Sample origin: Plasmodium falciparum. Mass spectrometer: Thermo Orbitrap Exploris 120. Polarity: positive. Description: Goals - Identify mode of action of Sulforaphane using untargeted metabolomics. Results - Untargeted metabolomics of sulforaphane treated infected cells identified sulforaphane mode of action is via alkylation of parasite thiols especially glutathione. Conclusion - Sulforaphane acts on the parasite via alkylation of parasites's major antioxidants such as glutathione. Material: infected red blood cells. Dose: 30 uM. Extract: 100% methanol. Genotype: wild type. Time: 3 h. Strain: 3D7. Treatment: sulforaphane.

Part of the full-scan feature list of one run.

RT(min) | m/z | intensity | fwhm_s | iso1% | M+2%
4.58 | 575.503 | 2.7e5 | 57 | - | -
4.58 | 623.617 | 2.6e5 | 21 | - | -
4.59 | 603.535 | 9.4e5 | 77 | - | -
4.59 | 300.278 | 3.9e5 | 44 | - | -
4.59 | 83.177 | 2.3e5 | 10 | - | -
4.61 | 82.953 | 1.2e6 | 5 | - | -
4.61 | 777.620 | 6.7e5 | 12 | - | -
4.61 | 761.634 | 6.5e5 | 5 | - | -
4.61 | 626.572 | 6.5e5 | 7 | - | -
4.61 | 86.060 | 2.7e5 | 7 | - | -
4.61 | 538.519 | 2.7e5 | 10 | - | -
4.62 | 183.160 | 3.2e5 | 54 | - | -
4.62 | 98.060 | 2.8e5 | 12 | - | -
4.62 | 786.527 | 2.2e5 | 23 | - | -
4.64 | 314.280 | 7.7e5 | 42 | - | -
4.67 | 720.552 | 1.9e6 | 7 | - | -
4.67 | 754.566 | 3.3e5 | 11 | - | -
4.68 | 626.234 | 2.3e5 | 13 | - | -
4.70 | 705.591 | 3.5e5 | 14 | - | -
4.70 | 821.741 | 2.3e5 | 22 | - | -
4.71 | 119.052 | 2.6e5 | 5 | - | -
4.73 | 185.128 | 8.6e5 | 25 | - | -
4.73 | 417.198 | 5.6e5 | 30 | - | -
4.73 | 90.522 | 5.3e5 | 45 | - | -
4.74 | 830.719 | 2.3e5 | 7 | - | -
4.74 | 819.666 | 2.3e5 | 47 | - | -
4.74 | 777.563 | 2.3e5 | 11 | - | -
4.77 | 760.657 | 4.0e5 | 10 | - | -
4.77 | 944.771 | 3.2e5 | 53 | - | -
4.77 | 788.692 | 2.6e5 | 7 | - | -
4.79 | 818.661 | 4.1e5 | 16 | - | -
4.80 | 538.163 | 4.1e5 | 13 | - | -
4.80 | 722.561 | 3.4e5 | 23 | - | -
4.82 | 720.552 | 2.1e6 | 6 | - | -
4.82 | 82.953 | 1.2e6 | 32 | - | -
4.82 | 90.410 | 1.2e6 | 60 | - | -
4.82 | 650.646 | 1.1e6 | 50 | - | -
4.82 | 821.742 | 3.3e5 | 58 | - | -
4.82 | 676.660 | 3.3e5 | 26 | 60 | -
4.82 | 782.605 | 3.1e5 | 41 | - | -
4.82 | 765.527 | 3.0e5 | 22 | - | -
4.82 | 885.774 | 2.6e5 | 69 | - | -
4.82 | 674.646 | 2.3e5 | 30 | - | -
4.85 | 1004.789 | 9.8e5 | 60 | - | -
4.85 | 890.817 | 4.8e5 | 62 | - | -
4.86 | 224.128 | 7.0e5 | 79 | - | -
4.86 | 748.620 | 6.3e5 | 59 | - | -
4.86 | 651.649 | 6.2e5 | 53 | - | -
4.86 | 199.180 | 4.9e5 | 89 | - | -
4.86 | 892.738 | 3.6e5 | 52 | - | -
4.86 | 837.775 | 2.2e5 | 17 | - | -
4.88 | 777.620 | 6.7e5 | 38 | - | -
4.89 | 391.285 | 2.4e5 | 5 | - | -
4.92 | 81.045 | 1.9e6 | 6 | - | -
4.92 | 761.543 | 6.7e5 | 43 | - | -
4.92 | 918.755 | 4.5e5 | 55 | 78 | -
4.92 | 789.572 | 4.1e5 | 19 | - | -
4.94 | 749.625 | 3.6e5 | 14 | - | -
4.96 | 720.554 | 1.8e6 | 76 | - | -
4.96 | 775.641 | 3.0e5 | 23 | - | -
4.96 | 789.581 | 2.5e5 | 11 | - | -
4.96 | 106.086 | 2.4e5 | 50 | - | -
4.99 | 946.785 | 5.0e5 | 50 | - | -
4.99 | 734.614 | 2.6e5 | 22 | - | -
4.99 | 428.276 | 2.4e5 | 43 | - | -
4.99 | 906.259 | 2.3e5 | 49 | - | -
4.99 | 811.530 | 2.2e5 | 13 | - | -
5.00 | 940.797 | 3.4e5 | 39 | - | -
5.03 | 947.790 | 3.7e5 | 44 | - | -
5.03 | 865.805 | 2.4e5 | 53 | - | -
5.03 | 913.804 | 2.4e5 | 6 | - | -
5.05 | 894.755 | 1.2e6 | 75 | - | -
5.05 | 823.758 | 4.1e5 | 70 | - | -
5.05 | 906.841 | 2.7e5 | 67 | - | -
5.06 | 846.755 | 1.3e6 | 81 | - | -
5.06 | 871.758 | 1.2e6 | 77 | - | -
5.06 | 844.737 | 9.6e5 | 94 | - | -
5.06 | 259.202 | 6.1e5 | 38 | - | -
5.06 | 928.829 | 4.3e5 | 63 | - | -
5.06 | 761.552 | 3.5e5 | 12 | - | -
5.06 | 115.040 | 3.0e5 | 59 | - | -
5.08 | 920.770 | 1.1e6 | 65 | - | -
5.08 | 879.816 | 4.5e5 | 62 | - | -
5.08 | 858.755 | 4.2e5 | 27 | - | -
5.08 | 839.636 | 3.3e5 | 5 | - | -
5.08 | 893.743 | 2.6e5 | 58 | - | -
5.09 | 147.113 | 2.9e5 | 77 | - | -
5.11 | 905.836 | 7.4e5 | 78 | - | -
5.12 | 851.790 | 1.3e6 | 82 | - | -
5.12 | 845.741 | 5.3e5 | 69 | - | -
5.12 | 834.755 | 2.6e5 | 56 | - | -
5.12 | 972.801 | 2.4e5 | 56 | - | -
5.12 | 132.102 | 2.3e5 | 85 | - | -
5.14 | 951.821 | 6.0e5 | 59 | - | -
5.14 | 868.738 | 5.7e5 | 62 | - | -
5.14 | 914.780 | 3.6e5 | 61 | - | -
5.15 | 179.035 | 3.6e5 | 15 | - | -
5.17 | 687.201 | 2.4e5 | 124 | - | -
5.18 | 926.816 | 1.2e6 | 82 | 65 | -
5.18 | 895.757 | 7.2e5 | 60 | - | -
5.18 | 949.805 | 4.4e5 | 64 | - | -
5.18 | 884.613 | 3.1e5 | 70 | - | -
5.20 | 922.786 | 2.0e6 | 80 | - | -
5.20 | 847.759 | 7.9e5 | 66 | - | -
5.20 | 820.738 | 5.4e5 | 47 | - | -
5.22 | 760.621 | 6.6e5 | 10 | - | -
5.22 | 118.123 | 6.5e5 | 84 | - | -
5.22 | 863.790 | 4.7e5 | 65 | - | -
5.22 | 884.770 | 4.1e5 | 61 | - | -
5.22 | 803.691 | 2.3e5 | 23 | - | -
5.23 | 950.817 | 7.2e5 | 75 | - | -
5.23 | 886.786 | 5.6e5 | 62 | - | -
5.25 | 891.821 | 3.3e5 | 75 | - | -
5.26 | 897.773 | 2.0e6 | 80 | - | -
5.26 | 923.789 | 1.3e6 | 75 | - | -
5.26 | 822.756 | 8.1e5 | 79 | - | -
5.28 | 878.809 | 1.3e6 | 76 | - | -
5.28 | 862.787 | 8.7e5 | 59 | - | -
5.28 | 864.800 | 3.6e5 | 72 | - | -
5.29 | 948.801 | 6.7e5 | 68 | - | -
5.31 | 870.754 | 1.8e6 | 80 | - | -
5.32 | 74.096 | 7.0e5 | 145 | - | -
5.34 | 852.792 | 4.2e5 | 59 | - | -
5.35 | 849.774 | 1.5e6 | 86 | - | -
5.37 | 837.547 | 4.7e5 | 66 | - | -
5.37 | 869.742 | 3.6e5 | 65 | - | -
5.37 | 699.257 | 2.4e5 | 80 | - | -
5.38 | 760.549 | 6.8e5 | 14 | 45 | -
5.38 | 888.801 | 5.7e5 | 59 | - | -
5.40 | 179.035 | 4.4e5 | 6 | - | -
5.40 | 836.771 | 4.1e5 | 58 | 62 | -
5.40 | 910.786 | 2.8e5 | 55 | - | -
5.41 | 850.786 | 2.1e6 | 85 | - | -
5.41 | 904.831 | 1.3e6 | 85 | - | -
5.41 | 860.770 | 6.3e5 | 45 | - | -
5.41 | 452.322 | 5.6e5 | 111 | - | -
5.41 | 952.831 | 4.6e5 | 64 | - | -
5.41 | 84.846 | 3.0e5 | 28 | - | -
5.41 | 789.572 | 2.3e5 | 16 | - | -
5.41 | 734.527 | 2.2e5 | 44 | - | -
5.43 | 384.221 | 2.6e5 | 57 | - | -
5.44 | 881.594 | 3.8e5 | 48 | - | -
5.44 | 97.423 | 2.4e5 | 61 | - | -
5.46 | 921.774 | 8.0e5 | 56 | - | -
5.46 | 861.773 | 3.9e5 | 42 | - | -
5.46 | 882.754 | 2.5e5 | 37 | - | -
5.47 | 836.543 | 7.0e5 | 75 | - | -
5.47 | 179.035 | 3.6e5 | 5 | - | -
5.47 | 912.801 | 3.0e5 | 63 | - | -
5.49 | 146.980 | 1.0e6 | 53 | - | -
5.50 | 625.237 | 2.4e5 | 82 | - | -
5.52 | 788.568 | 4.9e5 | 44 | - | -
5.52 | 839.563 | 4.7e5 | 71 | - | -
5.54 | 276.196 | 1.3e6 | 77 | - | -
5.54 | 233.915 | 8.9e5 | 32 | - | -
5.54 | 235.913 | 8.7e5 | 30 | - | -
5.55 | 144.982 | 2.3e6 | 19 | - | -
5.55 | 812.544 | 2.0e6 | 81 | 50 | -
5.55 | 889.805 | 3.7e5 | 54 | - | -
5.55 | 116.033 | 2.5e5 | 48 | - | -
5.57 | 841.578 | 2.6e5 | 57 | - | -
5.58 | 277.199 | 3.4e5 | 69 | - | -
5.58 | 953.836 | 2.8e5 | 59 | - | -
5.60 | 762.529 | 1.0e6 | 53 | - | -
5.60 | 810.529 | 5.4e5 | 59 | - | -
5.60 | 854.575 | 4.8e5 | 73 | - | -
5.61 | 104.107 | 2.6e5 | 8 | - | -
5.63 | 89.071 | 2.6e5 | 17 | - | -
5.64 | 789.548 | 1.1e6 | 72 | - | -
5.64 | 792.568 | 5.2e5 | 44 | - | -
5.64 | 82.953 | 4.9e5 | 34 | - | -
5.64 | 761.635 | 4.1e5 | 39 | - | -
5.66 | 123.055 | 6.8e5 | 13 | - | -
5.66 | 81.017 | 4.2e5 | 51 | - | -
5.66 | 145.134 | 3.5e5 | 101 | - | -
5.66 | 887.790 | 3.1e5 | 76 | - | -
5.67 | 497.337 | 6.7e5 | 59 | - | -
5.67 | 787.531 | 3.4e5 | 46 | - | -
5.67 | 784.513 | 2.4e5 | 66 | - | -
5.69 | 761.543 | 3.8e5 | 26 | - | -
5.69 | 98.060 | 3.1e5 | 54 | - | -
5.70 | 179.035 | 5.5e5 | 14 | - | -
5.70 | 414.260 | 3.5e5 | 35 | - | -
5.72 | 257.150 | 6.3e5 | 50 | - | -
5.72 | 131.162 | 5.1e5 | 46 | - | -
5.73 | 90.091 | 1.4e6 | 28 | - | -
5.75 | 383.218 | 9.2e5 | 86 | - | -
5.75 | 814.561 | 6.2e5 | 74 | - | -
5.75 | 71.990 | 2.8e5 | 62 | - | -
5.76 | 400.244 | 1.4e6 | 67 | 24 | -
5.76 | 207.124 | 9.9e5 | 54 | - | -
5.76 | 88.076 | 8.8e5 | 134 | - | -
5.76 | 87.401 | 8.3e5 | 8 | - | -
5.76 | 114.066 | 2.8e5 | 121 | - | -
5.78 | 788.545 | 2.4e6 | 69 | - | -
5.78 | 838.561 | 8.6e5 | 88 | - | -
5.78 | 365.207 | 6.2e5 | 57 | - | -
5.78 | 686.202 | 5.4e5 | 121 | - | -
5.78 | 241.155 | 3.6e5 | 65 | - | -
5.79 | 763.532 | 4.8e5 | 54 | - | -
